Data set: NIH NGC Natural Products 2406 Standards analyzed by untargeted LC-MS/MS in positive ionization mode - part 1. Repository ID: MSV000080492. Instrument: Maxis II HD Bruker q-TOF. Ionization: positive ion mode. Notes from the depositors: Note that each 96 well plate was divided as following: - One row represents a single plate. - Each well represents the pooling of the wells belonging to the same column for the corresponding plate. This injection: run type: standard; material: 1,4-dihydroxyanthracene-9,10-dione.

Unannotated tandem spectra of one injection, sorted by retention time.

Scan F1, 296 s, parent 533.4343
- ++++ (> 60 %): 533.433
- +++ (25–60 %): 205.159, 315.269, 331.264, 414.339, 416.355, 432.347, 460.344, 515.425
- ++ (5–25 %): 306.243

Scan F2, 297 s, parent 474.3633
- ++++ (> 60 %): 128.107, 268.229, 396.350
- ++ (5–25 %): 72.045, 129.109, 140.106, 149.132, 269.235, 397.359
- + (≤ 5 %): 345.162

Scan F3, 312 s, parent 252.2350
- ++++ (> 60 %): 252.232
- +++ (25–60 %): 95.085
- ++ (5–25 %): 72.046, 81.028, 179.142, 196.150, 196.168
- + (≤ 5 %): 188.928

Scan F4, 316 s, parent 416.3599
- ++++ (> 60 %): 79.021, 338.346
- ++ (5–25 %): 95.084, 97.101, 100.074, 303.306, 321.319, 339.351, 359.310, 360.312

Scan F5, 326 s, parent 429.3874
- ++++ (> 60 %): 373.325, 429.389
- ++ (5–25 %): 288.223, 317.266, 374.323
- + (≤ 5 %): 245.160, 289.232, 301.231, 302.237, 315.245

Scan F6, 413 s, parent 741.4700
- ++++ (> 60 %): 495.268, 607.392, 663.459
- +++ (25–60 %): 383.142, 439.205, 496.272, 551.329, 664.462
- ++ (5–25 %): 552.328, 608.391

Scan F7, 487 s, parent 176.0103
- ++++ (> 60 %): 95.009
- +++ (25–60 %): 86.002, 104.014
- ++ (5–25 %): 76.995, 85.982, 86.996, 96.004, 116.005, 125.012
- + (≤ 5 %): 146.013

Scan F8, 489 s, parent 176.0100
- ++++ (> 60 %): 95.010
- +++ (25–60 %): 86.004, 104.014
- ++ (5–25 %): 86.994, 96.012, 97.002, 103.989, 116.005, 125.012
- + (≤ 5 %): 77.999

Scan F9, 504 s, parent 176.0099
- ++++ (> 60 %): 95.009
- +++ (25–60 %): 86.004
- ++ (5–25 %): 95.105, 96.002, 100.985, 104.016, 106.997, 116.006, 116.993, 146.013

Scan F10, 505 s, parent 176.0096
- ++++ (> 60 %): 95.009
- +++ (25–60 %): 104.013, 116.005
- ++ (5–25 %): 76.994, 86.000, 86.995, 96.004, 99.008, 107.001, 137.001
